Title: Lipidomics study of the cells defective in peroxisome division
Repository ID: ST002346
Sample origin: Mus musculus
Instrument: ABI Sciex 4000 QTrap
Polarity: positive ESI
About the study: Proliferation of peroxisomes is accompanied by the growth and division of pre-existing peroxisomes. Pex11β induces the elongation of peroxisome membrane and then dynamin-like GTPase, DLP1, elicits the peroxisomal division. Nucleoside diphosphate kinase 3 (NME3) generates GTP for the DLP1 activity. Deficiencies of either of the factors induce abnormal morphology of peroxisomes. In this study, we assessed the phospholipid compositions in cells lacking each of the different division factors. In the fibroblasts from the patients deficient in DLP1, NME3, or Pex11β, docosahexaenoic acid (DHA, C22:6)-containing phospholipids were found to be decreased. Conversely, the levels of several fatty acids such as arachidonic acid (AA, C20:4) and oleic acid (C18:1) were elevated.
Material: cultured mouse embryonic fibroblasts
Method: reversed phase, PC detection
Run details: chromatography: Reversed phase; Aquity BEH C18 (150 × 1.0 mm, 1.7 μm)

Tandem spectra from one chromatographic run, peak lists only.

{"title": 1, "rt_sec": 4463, "productMz": [449.4, 465.5, 480.2, 480.6, 480.8, 604.8, 761.7, 776.4, 968.0, 1030.9], "height": [33, 33, 33, 33, 33, 67, 100, 67, 67, 67]}

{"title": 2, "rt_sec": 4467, "productMz": [415.0, 418.3, 604.7, 605.0, 728.6, 749.8, 832.4, 860.2, 990.7, 1005.0], "height": [33, 33, 67, 67, 67, 67, 100, 67, 67, 67]}

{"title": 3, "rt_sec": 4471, "productMz": [522.5, 544.4, 592.1, 592.5, 604.1, 604.3, 604.5, 856.2, 857.0, 862.3], "height": [67, 67, 67, 100, 67, 67, 67, 67, 67, 67]}

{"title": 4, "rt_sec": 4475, "productMz": [593.1, 604.8, 606.2, 634.9, 763.1, 859.0, 861.8, 887.2, 894.6, 1047.6], "height": [100, 75, 50, 50, 50, 50, 50, 50, 50, 75]}

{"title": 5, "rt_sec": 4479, "productMz": [482.7, 592.4, 592.7, 604.2, 604.4, 858.9, 859.2, 859.4, 859.7, 860.7], "height": [67, 67, 67, 67, 100, 67, 100, 67, 100, 67]}

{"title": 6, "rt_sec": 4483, "productMz": [603.9, 604.4, 604.8, 760.8, 776.0, 858.5, 859.7, 860.0, 862.0, 1089.6], "height": [50, 75, 100, 50, 50, 50, 50, 50, 50, 50]}

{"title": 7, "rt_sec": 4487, "productMz": [479.2, 481.6, 592.3, 600.7, 604.6, 745.2, 749.1, 859.3, 861.2, 887.3], "height": [33, 33, 33, 33, 100, 33, 33, 33, 33, 33]}

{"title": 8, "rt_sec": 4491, "productMz": [587.1, 592.6, 605.1, 730.7, 786.5, 797.9, 833.0, 858.2, 858.6, 859.1], "height": [67, 67, 67, 67, 67, 67, 67, 67, 67, 100]}

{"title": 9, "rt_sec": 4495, "productMz": [455.7, 485.5, 500.3, 593.6, 601.5, 604.4, 604.9, 763.5, 833.9, 858.8], "height": [67, 67, 67, 67, 67, 67, 100, 100, 100, 100]}

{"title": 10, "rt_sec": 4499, "productMz": [592.6, 592.9, 593.8, 604.5, 604.6, 621.2, 760.9, 796.7, 857.9, 859.1], "height": [100, 67, 67, 100, 100, 67, 67, 67, 67, 67]}

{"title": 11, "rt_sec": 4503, "productMz": [479.2, 516.7, 592.8, 604.7, 605.2, 747.3, 766.6, 788.8, 856.4, 859.8], "height": [67, 67, 67, 100, 100, 67, 67, 67, 67, 100]}

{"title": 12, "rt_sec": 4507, "productMz": [450.4, 572.8, 573.4, 575.8, 579.0, 592.8, 606.8, 788.1, 802.1, 913.1], "height": [50, 50, 50, 50, 50, 100, 100, 100, 100, 100]}
